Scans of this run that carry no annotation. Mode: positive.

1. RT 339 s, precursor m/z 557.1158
minor (0-15%) | 102.0373 116.9824 178.0315 180.0477 187.0870
major (15-100%) | 100.0215 126.0371 158.0093 160.0249 175.0865 190.0320 221.0744 279.0621 337.0497

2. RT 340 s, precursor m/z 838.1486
minor (0-15%) | 137.0055 206.0275
major (15-100%) | 190.0320 208.0429 394.0677

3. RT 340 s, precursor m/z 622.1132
minor (0-15%) | 120.0443 178.0321 190.0317 209.0454 210.0383
major (15-100%) | 137.0052 208.0427 415.0771 622.1184

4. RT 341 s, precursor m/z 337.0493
minor (0-15%) | 116.9826 160.0248 221.0748 337.0500
major (15-100%) | 126.0371 158.0093 175.0866 190.0320

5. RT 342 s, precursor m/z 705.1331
minor (0-15%) | 248.0204 526.0915
major (15-100%) | 288.0381 289.0458 466.0710

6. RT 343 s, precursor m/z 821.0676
minor (0-15%) | 116.9827 120.0443 172.9545 234.0036 264.0139 311.7261 320.9968 494.7188 535.8701 571.3177
major (15-100%) | 190.0321 230.0270 236.0198 291.9915 319.9865 381.0381 383.0525 439.0253

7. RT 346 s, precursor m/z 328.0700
minor (0-15%) | 82.0655 96.0512 129.8300 147.0305 149.0262 175.0413 190.0323 192.0279 263.8879
major (15-100%) | 128.0528 129.0558 130.0486 131.0519 148.0229 172.0425 173.0457 174.0386 191.0353 193.0312 328.0670

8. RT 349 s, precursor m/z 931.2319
minor (0-15%) | 89.8917 141.0692 165.0698 166.0778 166.8688 179.0847 195.1172 223.1114 337.3006 416.2228 431.3389 465.0627 493.8268 512.0799 582.2875 747.9048 875.0370
major (15-100%) | 181.1012 288.0381 289.0461 466.0732

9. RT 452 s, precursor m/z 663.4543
minor (0-15%) | 251.0471 663.4504
major (15-100%) | 327.0776 383.1407 439.2030 495.2655 551.3291 607.3920

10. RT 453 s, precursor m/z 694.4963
minor (0-15%) | 138.0121 142.1250 166.9862 175.8926 201.9442 234.7512 327.0777 663.9516 690.3884
major (15-100%) | 383.1411 439.2031 495.2655 551.3280 607.3915 663.4523

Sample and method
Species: Pseudomonas
Mass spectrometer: Q Exactive
Preparation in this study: Crude Pseudomonas extract fractionated by SPE (20-100%) and numbered chromatographic fractions; LC-MS/MS on a Q Exactive.
Run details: fraction: 4
Study: Fractions Pseudomonas
